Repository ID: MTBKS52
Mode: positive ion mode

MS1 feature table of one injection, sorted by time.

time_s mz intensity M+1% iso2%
125 114.978 1.0e1 - -
126 112.961 1.1e1 - -
126 130.050 9.1e0 - -
126 183.006 3.0e0 - -
126 186.960 3.2e1 - -
126 100.514 8.1e0 - -
126 116.057 3.0e0 - -
127 102.091 7.1e0 - -
127 111.983 8.1e0 - -
127 136.062 5.1e0 - -
127 152.053 3.0e0 - -
129 186.959 2.9e1 - -
129 112.013 7.1e0 - -
129 126.955 5.1e0 - -
130 110.020 5.1e0 - -
131 143.039 6.1e0 - -
131 129.031 3.5e0 - -
131 568.126 1.4e1 - -
131 156.973 9.9e0 - -
132 481.111 2.3e1 - -
132 112.959 1.5e1 - -
133 157.038 2.6e0 - -
133 201.008 6.1e0 - -
134 117.942 8.1e0 - -
136 112.019 5.1e0 - -
136 169.975 8.8e0 - -
136 139.966 7.6e0 - -
136 208.962 3.0e0 - -
137 391.226 3.0e0 - -
138 356.025 2.1e1 - -
140 135.942 4.7e0 - -
141 115.971 1.1e1 - -
141 303.898 7.1e0 - -
141 171.985 5.1e0 - -
141 111.021 1.9e1 - -
141 484.130 2.0e0 - -
142 130.015 6.1e0 - -
142 186.960 3.2e1 - -
142 131.968 4.1e0 - -
143 317.191 3.0e0 - -
